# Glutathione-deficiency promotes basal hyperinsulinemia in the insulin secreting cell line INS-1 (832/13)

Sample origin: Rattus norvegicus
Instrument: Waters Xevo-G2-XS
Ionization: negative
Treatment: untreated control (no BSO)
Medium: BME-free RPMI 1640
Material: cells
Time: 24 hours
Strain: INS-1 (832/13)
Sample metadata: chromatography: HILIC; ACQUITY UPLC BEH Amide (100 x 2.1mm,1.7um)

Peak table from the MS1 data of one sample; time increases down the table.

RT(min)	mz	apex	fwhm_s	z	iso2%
4.34	512.036	6.7e3	5	-	-
4.34	758.756	6.4e3	9	-	-
4.35	854.735	2.1e4	8	1	-
4.35	952.715	1.4e4	8	-	-
4.35	954.712	1.0e4	8	-	-
4.35	840.721	7.7e3	9	-	-
4.35	408.874	5.3e3	4	-	-
4.36	686.812	4.7e4	7	-	-
4.36	870.751	3.8e4	7	1	30
4.36	770.773	3.0e4	7	-	-
4.36	772.771	1.8e4	7	-	-
4.36	588.834	1.4e4	7	-	-
4.36	674.794	1.3e4	8	-	-
4.36	328.900	9.3e3	8	-	-
4.36	590.834	8.9e3	7	-	-
4.36	1050.692	8.9e3	7	-	-
4.36	590.839	8.6e3	4	-	-
4.36	604.845	8.6e3	3	-	-
4.36	524.858	5.9e3	6	-	-
4.36	494.956	5.3e3	8	-	-
4.37	1150.668	5.7e3	7	-	-
4.37	966.730	4.1e4	6	1	73
4.37	814.799	2.7e4	4	1	59
4.37	1082.717	1.1e4	5	1	30
4.37	1068.700	6.9e3	4	-	-
4.37	255.258	6.8e3	3	-	-
4.37	1166.685	5.9e3	6	-	-
4.37	633.114	5.6e3	3	-	-
4.38	324.914	7.0e4	6	1	20
4.38	618.845	6.5e4	5	1	40
4.38	940.810	6.2e4	3	1	65
4.38	422.889	6.0e4	6	1	27
4.38	868.753	5.7e4	7	1	-
4.38	926.795	4.7e4	3	1	67
4.38	716.823	4.3e4	5	-	-
4.38	520.866	4.0e4	5	-	-
4.38	1078.726	3.7e4	4	1	84
4.38	1038.789	3.3e4	3	1	71
4.38	1024.771	3.0e4	3	1	75
4.38	59.014	2.7e4	5	-	-
4.38	1176.704	2.2e4	4	1	81
4.38	718.821	2.0e4	5	1	46
4.38	846.830	2.0e4	3	1	16
4.38	636.857	2.0e4	4	-	-
4.38	1122.749	1.8e4	3	1	87
4.38	734.836	1.7e4	4	-	-
4.38	912.780	1.7e4	4	1	72
4.38	1162.687	1.6e4	5	1	88
4.38	832.812	1.3e4	3	-	-
4.38	522.864	1.3e4	5	-	-
4.38	437.116	1.2e4	3	-	-
4.38	944.808	1.2e4	3	-	-
4.38	440.902	1.1e4	5	-	-
4.38	1082.725	1.1e4	5	1	29
4.38	538.879	1.1e4	4	-	-
4.38	622.834	1.0e4	5	-	-
4.38	1012.755	1.0e4	4	1	84
4.38	970.727	1.0e4	6	-	-
4.38	818.789	9.6e3	5	-	-
4.38	916.766	9.4e3	4	-	-
4.38	930.793	9.1e3	3	-	-
4.38	1108.734	8.5e3	4	1	90
4.38	1052.690	7.4e3	7	1	-
4.38	702.809	7.4e3	6	-	-
4.38	1028.770	7.1e3	3	-	-
4.38	1112.723	7.1e3	4	-	-
4.38	1068.711	7.0e3	3	-	-
4.38	918.760	6.4e3	5	-	-
4.38	1148.670	6.4e3	6	-	-
4.38	1140.763	5.9e3	3	-	-
4.38	800.784	5.7e3	5	-	-
4.38	820.784	5.6e3	5	-	-
4.38	1160.712	5.6e3	4	-	-
4.38	980.746	6.9e4	4	1	76
4.38	353.288	6.0e4	4	1	8
4.38	784.790	5.7e4	6	1	55
4.38	356.942	2.6e4	4	1	-
4.38	688.810	2.5e4	7	-	-
4.38	886.766	1.9e4	5	1	21
4.38	984.743	1.6e4	5	1	24
4.38	226.936	1.0e4	8	-	-
4.38	335.930	9.2e3	4	-	-
4.38	342.926	8.4e3	5	-	-
4.38	788.785	8.4e3	6	-	-
4.38	1180.697	8.0e3	4	1	-
4.38	1172.732	7.6e3	4	1	89
4.38	1074.754	7.1e3	4	1	82
4.38	1039.788	6.8e3	2	-	-
4.38	976.776	6.1e3	5	1	68
4.38	1126.744	6.0e3	4	-	-
4.38	687.813	5.9e3	7	-	-
4.38	310.897	5.8e3	10	-	-
4.38	690.809	5.8e3	7	-	-
4.38	1158.717	5.7e3	5	-	-
4.38	1114.714	5.5e3	4	-	-
4.38	1016.736	5.4e3	4	-	-
4.38	139.974	5.2e3	5	-	-
4.39	157.217	4.9e4	5	-	-
4.39	650.875	4.6e4	3	1	10
4.39	454.918	3.9e4	4	1	-
4.39	451.309	3.2e4	3	-	-
4.39	748.851	2.9e4	3	1	12
4.39	647.134	2.9e4	3	-	-
4.39	1064.709	2.5e4	5	1	82
4.39	549.137	2.5e4	3	-	-
4.39	552.896	2.5e4	4	1	9
4.39	1136.768	1.7e4	3	1	92
4.39	1042.782	9.0e3	3	-	-
4.39	451.412	6.9e3	3	-	-
4.39	433.904	5.2e3	4	-	-
4.39	453.137	5.1e3	3	-	-
4.40	637.929	5.2e4	3	1	36
4.40	735.909	4.2e4	3	1	50
4.40	721.892	2.1e4	3	-	-
4.40	833.885	1.9e4	3	1	65
4.40	623.914	1.8e4	4	-	-
4.40	819.870	1.1e4	3	-	-
4.40	723.890	9.9e3	3	1	-
4.40	931.863	9.2e3	3	-	-
4.40	625.912	7.7e3	4	-	-
4.40	717.825	6.1e3	5	-	-
4.40	821.869	5.9e3	3	-	-
4.40	917.848	5.7e3	3	-	-
4.40	1060.737	5.6e3	5	1	94
4.40	933.858	5.4e3	3	-	-
4.40	971.799	6.2e3	4	-	-
4.41	427.958	2.9e4	4	-	-
4.41	525.935	2.9e4	4	1	33
4.41	343.998	2.8e4	4	1	20
4.41	856.735	1.3e4	8	-	-
4.41	329.982	6.9e3	5	-	-
4.41	1069.775	5.3e3	3	-	-
4.41	434.947	7.4e3	8	-	-
4.41	429.956	7.2e3	4	-	-
4.42	299.001	5.5e3	10	-	-
4.43	141.016	8.7e3	18	-	-
4.43	251.071	1.2e4	8	-	-
4.43	531.003	5.9e3	4	1	-
4.44	150.039	1.2e4	6	-	-
4.44	299.136	9.9e3	2	1	-
4.44	230.047	9.0e3	3	-	-
4.45	319.085	1.7e4	2	-	-
4.45	168.032	6.0e3	3	-	-
4.45	232.004	7.2e4	4	1	11
4.45	217.001	5.6e3	4	-	-
4.46	301.122	5.2e3	3	-	-
4.46	216.031	8.9e3	3	-	-
4.47	319.079	1.7e4	3	-	-
4.48	212.223	1.5e4	27	-	-
4.49	187.009	5.9e3	11	-	-
4.50	181.994	1.1e4	5	1	11
4.50	139.983	8.3e3	5	-	-
4.51	248.993	1.4e4	3	1	-
4.51	221.976	6.0e3	5	-	-
4.51	366.175	5.4e3	7	1	-
4.51	303.043	5.3e3	4	-	-
4.52	302.037	1.2e4	5	-	-
4.53	455.187	1.2e4	5	-	-
4.53	217.001	5.8e3	2	-	-
4.53	201.025	3.1e4	13	-	-
4.53	190.036	9.9e3	7	-	-
4.53	262.094	8.6e3	5	1	-
4.53	255.232	6.5e3	12	1	-
4.54	214.071	1.5e4	15	-	-
4.57	248.973	8.9e3	3	-	-
4.57	181.070	5.6e3	4	-	-
4.57	215.033	4.6e4	4	1	27
4.57	307.085	3.5e4	3	1	-
4.57	383.066	2.1e4	2	-	-
4.57	281.106	1.7e4	3	-	-
4.57	277.073	1.7e4	3	-	-
4.57	349.095	8.5e3	2	-	-
4.57	306.088	8.5e3	2	-	-
4.58	328.044	1.8e4	2	-	-
4.58	367.456	7.5e3	2	-	-
4.59	460.142	8.3e3	3	-	-
4.59	558.177	6.4e3	3	1	18
4.59	629.216	5.6e3	3	-	-
4.59	487.140	5.5e3	4	-	-
4.59	473.119	5.1e3	3	1	-
4.61	326.124	3.3e4	3	1	-
4.61	236.092	2.1e4	4	-	-
4.61	396.005	2.0e4	2	1	26
4.61	514.173	1.7e4	2	1	-
4.61	496.163	8.9e3	2	1	-
4.61	596.944	6.2e3	3	-	-
4.61	334.109	6.1e3	2	1	-
4.61	286.058	1.9e4	3	-	-
4.61	249.022	1.9e4	2	-	-
4.61	759.916	5.1e3	3	1	49
4.62	164.071	5.5e4	4	1	-
4.62	211.129	8.2e3	3	-	-
4.62	237.093	7.0e3	4	1	-
4.62	278.104	6.3e3	3	-	-
4.62	166.017	6.3e3	3	-	-
4.62	125.008	7.9e4	3	-	-
4.62	124.263	5.5e4	3	-	-
4.62	124.745	2.3e4	3	-	-
4.62	775.891	1.6e4	2	1	51
4.62	309.111	1.6e4	3	1	-
4.62	106.980	1.0e4	4	-	-
4.62	938.862	8.8e3	2	-	-
4.62	940.859	5.3e3	3	1	33
4.63	612.919	3.3e4	2	1	35
4.63	489.094	2.4e4	1	1	13
4.63	287.285	1.6e4	1	-	-
4.63	449.947	8.9e3	3	-	-
4.63	307.084	4.2e4	2	-	-
4.63	399.061	2.9e4	1	-	-
4.63	328.106	1.2e4	2	-	-
4.63	306.088	9.5e3	1	-	-
4.63	401.070	8.8e3	1	-	-
4.64	323.043	4.6e4	1	-	-
4.64	311.013	2.3e4	1	-	-
4.64	547.925	1.1e4	2	-	-
4.64	443.122	1.0e4	1	-	-
4.64	247.061	5.2e3	1	-	-
4.64	533.908	5.1e3	2	-	-
4.64	296.136	3.0e4	1	-	-
4.64	482.929	1.4e4	2	1	30
4.64	207.968	1.3e4	2	-	-
4.64	113.023	1.1e4	3	1	-
4.64	161.044	9.4e3	8	-	-
4.64	580.907	6.9e3	2	-	-
4.64	468.911	6.5e3	2	-	-
4.64	391.127	5.7e3	3	-	-
4.64	604.981	5.3e3	2	-	-
4.65	221.985	4.4e4	2	1	12
4.65	417.938	1.8e4	2	1	29
4.65	251.104	1.4e4	5	-	-
4.65	539.989	1.3e4	2	1	30
4.65	515.914	1.1e4	3	-	-
4.65	403.922	9.0e3	2	-	-
4.65	525.973	7.0e3	2	-	-
4.65	226.048	6.2e3	3	-	-
4.65	637.964	6.0e3	3	1	40
4.65	501.896	5.7e3	2	-	-
4.65	319.961	5.2e3	2	-	-
4.65	303.077	2.7e4	3	1	-
4.65	352.942	2.4e4	3	1	21
4.65	474.995	2.0e4	2	1	27
4.65	254.967	1.5e4	2	-	-
4.65	142.973	1.2e4	2	-	-
4.65	572.971	1.0e4	2	-	-
4.65	338.928	9.9e3	2	-	-
4.65	450.920	9.3e3	2	-	-
4.65	597.047	8.4e3	2	1	34
4.65	558.957	6.5e3	2	-	-
4.65	202.031	6.4e3	2	-	-
4.65	637.970	5.4e3	3	1	45
4.65	436.908	5.2e3	2	-	-
4.66	510.101	4.2e4	2	1	20
4.66	679.154	3.4e4	2	-	-
4.66	589.113	3.3e4	2	1	23
4.66	532.053	2.9e4	2	1	28
4.66	467.060	2.8e4	2	1	21
4.66	410.002	2.3e4	2	1	21
4.66	453.044	2.0e4	2	1	19
4.66	622.094	1.9e4	2	-	-
4.66	518.038	1.6e4	2	1	26
4.66	665.137	1.6e4	2	-	-
4.66	608.080	1.5e4	2	1	30
4.66	687.087	1.3e4	2	1	38
4.66	507.979	1.2e4	2	1	31
4.66	395.986	1.2e4	2	1	23
4.66	565.038	1.2e4	2	1	30
4.66	460.977	1.1e4	2	1	28
4.66	369.084	1.0e4	2	1	-
4.66	630.031	9.6e3	2	1	38
4.66	312.025	9.5e3	2	-	-
4.66	744.146	9.1e3	2	-	-
4.66	551.021	9.0e3	2	-	-
4.66	616.014	8.3e3	2	1	37
4.66	493.962	7.0e3	2	-	-
4.66	777.133	6.9e3	2	-	-
4.66	673.075	6.7e3	2	1	39
4.66	434.079	6.2e3	3	-	-
4.66	508.144	6.1e3	2	-	-
4.66	355.066	5.2e3	2	-	-
4.66	271.407	5.6e4	2	-	-
4.66	276.123	3.4e4	2	-	-
4.66	280.043	2.9e4	3	-	-
4.66	426.140	2.7e4	2	1	16
4.66	736.211	2.4e4	1	1	-
4.66	198.074	1.3e4	7	1	-
4.66	681.154	8.1e3	2	-	-
4.66	275.117	7.3e3	2	-	-
4.66	596.048	6.5e3	2	-	-
4.66	184.059	5.8e3	3	-	-
4.66	315.140	5.5e3	3	1	-
4.66	478.966	5.2e3	2	-	-
4.67	116.319	2.4e4	3	-	-
4.67	471.032	1.5e4	2	1	22
4.67	588.112	1.5e4	2	-	-
4.67	121.087	1.4e4	3	-	-
4.67	528.093	1.2e4	2	-	-
4.67	413.976	9.6e3	3	-	-
4.67	569.008	6.3e3	2	-	-
4.67	574.099	6.0e3	2	-	-
4.67	457.017	6.0e3	2	-	-
4.67	536.029	5.9e3	2	-	-
4.67	645.170	5.8e3	2	-	-
4.67	372.198	5.7e3	3	1	-
4.67	626.065	5.6e3	1	-	-
4.67	743.145	5.1e3	2	-	-
4.67	490.136	2.2e4	2	1	18
4.67	433.078	1.6e4	2	-	-
4.67	373.057	1.3e4	2	1	-
4.67	531.054	7.5e3	3	-	-
4.67	419.061	6.8e3	2	1	-
4.68	264.027	7.0e4	3	1	6
4.68	296.134	4.0e4	3	1	-
4.68	315.999	1.5e4	3	1	16
4.68	319.126	1.5e4	2	1	-
4.68	592.088	6.5e3	1	-	-
4.68	233.013	6.4e3	2	-	-
4.68	323.042	4.5e4	2	1	5
4.68	365.054	3.6e4	2	-	-
4.68	293.033	3.3e4	2	1	5
4.68	305.032	1.4e4	1	-	-
4.68	347.042	5.6e3	2	-	-
4.69	163.039	7.6e4	4	-	-
4.69	180.311	6.5e4	4	-	-
4.69	189.095	1.3e4	4	-	-
4.69	656.084	1.0e4	2	1	32
4.69	562.066	6.9e3	3	1	25
4.70	399.297	5.9e4	2	1	-
4.70	119.048	3.1e4	4	-	-
4.70	421.078	2.6e4	3	1	8
4.70	399.461	1.8e4	2	-	-
4.70	408.125	1.0e4	3	1	-
4.70	93.033	9.3e3	4	-	-
4.70	180.955	8.4e3	1	-	-
4.70	254.000	7.6e3	3	-	-
4.70	188.092	6.6e3	7	-	-
4.70	262.068	1.0e4	5	-	-
4.71	251.101	9.4e3	4	-	-
4.71	327.063	6.8e3	3	-	-
4.71	207.098	6.7e3	3	-	-
4.72	203.082	9.2e3	5	1	-
4.72	202.047	5.1e3	6	-	-
4.73	255.232	5.1e3	11	-	-
4.73	268.092	7.0e4	6	1	-
4.73	196.060	2.4e4	3	1	-
4.73	276.079	7.6e3	3	-	-
4.74	187.040	5.3e3	4	-	-
4.74	277.073	3.5e4	6	-	-
4.74	248.973	7.0e3	6	-	-
4.74	289.075	5.4e3	6	-	-
4.75	313.118	1.5e4	3	1	-
4.75	308.088	7.5e3	3	-	-
4.75	148.047	5.1e3	3	-	-
4.75	225.052	1.6e4	3	-	-
4.75	247.061	6.2e3	5	-	-
4.76	303.110	4.5e4	5	1	-
4.76	349.094	2.6e4	5	1	6
4.76	225.055	1.8e4	2	-	-
4.76	341.066	8.5e3	3	-	-
4.76	276.076	7.8e3	3	-	-
4.76	522.138	6.9e3	5	1	17
4.76	367.456	4.1e4	4	-	-
4.76	217.028	2.4e4	4	-	-
4.76	164.071	2.1e4	6	-	-
4.76	545.152	1.9e4	3	1	17
4.76	259.413	9.8e3	2	-	-
4.76	348.097	6.8e3	6	-	-
4.76	333.048	5.5e3	4	-	-
4.76	506.164	5.4e3	3	1	-
4.77	529.179	1.9e4	2	1	-
4.77	368.465	9.0e3	3	-	-
4.77	691.208	7.1e3	2	1	25
4.77	149.059	6.6e3	2	-	-
4.77	424.097	6.6e3	3	-	-
4.77	668.198	6.3e3	2	1	16
4.77	652.224	5.9e3	2	1	-
4.77	489.094	5.8e3	2	1	-
4.77	185.021	5.2e3	3	-	-
4.77	186.092	3.5e4	2	-	-
4.77	144.081	2.8e4	2	1	-
4.77	408.124	1.4e4	2	1	-
4.77	675.236	1.2e4	2	1	9
4.77	326.451	1.0e4	2	-	-
4.77	325.091	9.6e3	3	-	-
4.77	691.214	7.6e3	3	1	24
4.78	291.005	7.1e3	4	1	-
4.78	373.081	5.4e3	2	-	-
4.78	289.071	5.2e3	3	-	-
4.78	477.147	6.8e4	2	1	4
4.78	331.089	3.3e4	4	1	-
4.78	493.121	3.0e4	2	1	9
4.78	454.132	1.9e4	3	1	-
4.78	306.087	1.9e4	8	-	-
4.78	347.065	1.7e4	2	-	-
4.78	470.108	1.1e4	3	1	12
4.78	229.144	7.1e3	2	-	-
4.79	357.105	1.4e4	3	1	19
4.80	365.133	1.7e4	3	-	-
4.80	214.071	1.3e4	8	-	-
4.81	383.064	7.9e4	2	-	-
4.81	401.075	2.2e4	2	-	-
